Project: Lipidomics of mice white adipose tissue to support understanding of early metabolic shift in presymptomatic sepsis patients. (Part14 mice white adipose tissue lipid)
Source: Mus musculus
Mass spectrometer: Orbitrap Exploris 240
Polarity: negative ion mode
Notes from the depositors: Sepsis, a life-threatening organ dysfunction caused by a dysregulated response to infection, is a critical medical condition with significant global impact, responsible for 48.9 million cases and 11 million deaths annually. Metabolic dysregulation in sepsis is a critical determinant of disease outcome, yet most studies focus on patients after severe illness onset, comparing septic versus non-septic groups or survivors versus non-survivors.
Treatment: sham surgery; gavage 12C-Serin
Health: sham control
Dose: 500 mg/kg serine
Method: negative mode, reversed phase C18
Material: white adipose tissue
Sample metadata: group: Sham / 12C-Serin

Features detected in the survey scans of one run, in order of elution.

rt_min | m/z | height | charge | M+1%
13.65 | 1151.188 | 6.0e5 | 1 | 91
13.65 | 943.203 | 5.1e5 | 1 | 64
13.65 | 1097.200 | 4.1e5 | 1 | 106
13.65 | 1181.194 | 3.3e5 | 1 | 53
13.65 | 969.229 | 2.7e5 | - | -
13.65 | 1157.177 | 2.4e5 | - | -
13.65 | 821.631 | 1.8e5 | - | -
13.65 | 1216.134 | 1.6e5 | - | -
13.65 | 1012.131 | 1.3e5 | - | -
13.65 | 937.109 | 1.2e5 | - | -
13.66 | 1153.188 | 7.9e5 | 1 | 71
13.66 | 657.512 | 4.3e5 | 1 | 38
13.66 | 729.474 | 2.6e5 | - | -
13.66 | 732.336 | 1.7e5 | - | -
13.66 | 239.903 | 1.1e5 | - | -
13.68 | 738.369 | 5.7e5 | 1 | 41
13.68 | 728.340 | 5.2e5 | 1 | 41
13.68 | 512.166 | 1.4e5 | - | -
13.68 | 748.398 | 1.2e5 | - | -
13.68 | 1332.164 | 1.0e5 | - | -
13.68 | 626.252 | 9.9e4 | - | -
13.69 | 1159.238 | 6.3e5 | 1 | 109
13.69 | 1227.225 | 2.6e5 | 1 | 97
13.69 | 1289.177 | 2.2e5 | - | -
13.69 | 502.137 | 1.8e5 | - | -
13.69 | 256.955 | 1.3e5 | - | -
13.69 | 1240.166 | 1.3e5 | - | -
13.69 | 870.666 | 1.1e5 | - | -
13.69 | 607.328 | 9.6e4 | - | -
13.70 | 1370.149 | 1.5e5 | - | -
13.70 | 492.362 | 1.1e5 | - | -
13.71 | 1277.095 | 5.3e5 | 1 | 122
13.71 | 751.515 | 2.8e5 | 1 | 36
13.71 | 221.842 | 2.3e5 | - | -
13.71 | 504.135 | 1.2e5 | - | -
13.71 | 1293.164 | 9.4e4 | - | -
13.71 | 1323.105 | 9.4e4 | 1 | 107
13.72 | 764.385 | 5.7e5 | 1 | 39
13.72 | 758.351 | 3.2e5 | 1 | 37
13.72 | 239.949 | 2.2e5 | - | -
13.72 | 755.489 | 2.2e5 | 1 | 59
13.72 | 682.531 | 2.0e5 | - | -
13.72 | 844.650 | 1.9e5 | 1 | 53
13.72 | 210.950 | 1.8e5 | - | -
13.72 | 493.242 | 1.8e5 | - | -
13.72 | 700.517 | 1.0e5 | - | -
13.72 | 673.499 | 9.9e4 | - | -
13.72 | 1103.185 | 9.8e4 | - | -
13.72 | 777.363 | 9.1e4 | - | -
13.73 | 221.025 | 2.3e5 | - | -
13.73 | 1205.059 | 2.1e5 | 1 | 96
13.73 | 1011.129 | 2.0e5 | - | -
13.73 | 1327.195 | 1.5e5 | - | -
13.73 | 1371.151 | 1.0e5 | - | -
13.74 | 1076.117 | 4.9e5 | 1 | 99
13.74 | 1084.148 | 3.6e5 | - | -
13.74 | 1075.117 | 3.2e5 | - | -
13.74 | 1074.114 | 2.9e5 | - | -
13.74 | 1067.221 | 2.4e5 | 1 | 58
13.74 | 1065.220 | 2.1e5 | 1 | 101
13.74 | 439.888 | 1.3e5 | - | -
13.74 | 1295.109 | 1.3e5 | 1 | 96
13.74 | 1094.174 | 1.2e5 | - | -
13.74 | 1252.068 | 1.1e5 | 1 | 112
13.74 | 1270.226 | 1.0e5 | - | -
13.75 | 420.841 | 1.5e5 | - | -
13.76 | 1040.124 | 2.7e5 | 1 | 91
13.76 | 372.901 | 1.8e5 | - | -
13.76 | 708.546 | 1.7e5 | - | -
13.76 | 229.874 | 1.6e5 | - | -
13.76 | 1085.219 | 1.3e5 | 1 | 78
13.76 | 1032.090 | 1.2e5 | - | -
13.76 | 523.081 | 1.2e5 | - | -
13.76 | 1427.117 | 1.2e5 | - | -
13.76 | 365.884 | 1.1e5 | - | -
13.76 | 504.864 | 9.7e4 | - | -
13.76 | 1189.230 | 9.2e4 | - | -
13.77 | 709.543 | 6.5e5 | 1 | 45
13.77 | 1155.188 | 4.1e5 | 1 | 51
13.77 | 861.183 | 3.1e5 | 1 | 80
13.77 | 1145.096 | 3.1e5 | - | -
13.77 | 521.083 | 3.1e5 | - | -
13.77 | 1050.150 | 3.0e5 | 1 | 105
13.77 | 371.901 | 2.4e5 | - | -
13.77 | 978.232 | 2.2e5 | 1 | 97
13.77 | 977.231 | 2.2e5 | - | -
13.77 | 1429.116 | 2.0e5 | 1 | 63
13.77 | 1234.199 | 1.9e5 | - | -
13.77 | 522.083 | 1.8e5 | - | -
13.77 | 964.212 | 1.8e5 | - | -
13.77 | 1071.167 | 1.6e5 | - | -
13.77 | 205.988 | 1.6e5 | - | -
13.77 | 661.109 | 1.4e5 | - | -
13.77 | 1191.098 | 1.4e5 | 1 | 106
13.77 | 1328.197 | 1.3e5 | 1 | 74
13.77 | 715.572 | 1.1e5 | - | -
13.77 | 1055.043 | 1.0e5 | 1 | 86
13.77 | 650.867 | 9.7e4 | - | -
13.77 | 367.906 | 9.3e4 | - | -
13.77 | 433.872 | 8.7e4 | - | -
